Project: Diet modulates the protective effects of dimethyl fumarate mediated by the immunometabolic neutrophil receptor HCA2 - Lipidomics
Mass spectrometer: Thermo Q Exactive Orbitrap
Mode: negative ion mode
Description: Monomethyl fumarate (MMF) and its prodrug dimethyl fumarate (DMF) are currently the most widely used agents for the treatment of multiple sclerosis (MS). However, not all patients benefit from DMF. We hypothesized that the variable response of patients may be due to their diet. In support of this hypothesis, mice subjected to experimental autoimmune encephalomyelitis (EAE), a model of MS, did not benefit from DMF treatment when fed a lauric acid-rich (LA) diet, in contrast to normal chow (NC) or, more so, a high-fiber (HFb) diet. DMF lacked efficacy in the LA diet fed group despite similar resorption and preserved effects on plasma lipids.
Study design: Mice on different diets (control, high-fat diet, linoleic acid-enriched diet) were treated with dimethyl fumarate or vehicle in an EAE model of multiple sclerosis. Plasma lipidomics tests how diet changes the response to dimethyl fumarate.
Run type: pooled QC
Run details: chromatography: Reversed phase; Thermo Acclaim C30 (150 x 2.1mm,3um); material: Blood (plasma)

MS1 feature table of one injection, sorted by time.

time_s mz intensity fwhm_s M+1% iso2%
239 367.2638 9.0e4 11 - -
239 718.3535 8.9e4 14 - -
239 1311.6620 8.6e4 9 - -
239 714.2920 8.6e4 16 - -
239 652.3229 7.9e4 13 - -
239 409.3110 6.1e4 15 - -
239 850.2689 4.6e4 14 - -
241 1458.7075 3.8e5 9 75 24
241 2138.4427 3.5e5 7 102 -
241 2342.4042 3.3e5 7 114 -
241 2410.3906 2.8e5 7 110 76
241 1741.0304 2.4e5 7 97 -
241 585.3516 2.2e5 11 - -
241 1955.0203 2.1e5 9 104 -
241 637.4103 2.0e5 9 - -
241 1673.0477 1.9e5 7 116 -
241 1221.6796 1.9e5 9 - -
241 1241.7141 1.9e5 9 39 -
241 1526.6945 1.8e5 11 70 -
241 1108.7161 1.7e5 7 60 -
241 2479.3774 1.7e5 7 - -
241 1244.6863 1.7e5 11 70 -
241 1309.7018 1.7e5 11 71 -
241 509.2881 1.6e5 11 - -
241 1809.0173 1.5e5 7 - -
241 1605.0576 1.5e5 7 - -
241 1357.6538 1.3e5 11 - -
241 461.1162 1.2e5 9 - -
241 1259.6337 1.1e5 11 - -
241 766.3069 1.1e5 11 - -
241 889.3412 1.1e5 14 79 -
241 698.3190 1.0e5 9 - -
241 1421.6345 9.6e4 13 69 -
241 1565.9617 9.2e4 14 - -
241 1265.9826 7.2e4 34 - -
241 721.3265 7.1e4 14 - -
241 806.2636 6.3e4 13 - -
243 626.3212 2.5e5 14 27 34
243 1117.7420 2.0e5 11 87 -
243 508.3088 1.8e5 9 - -
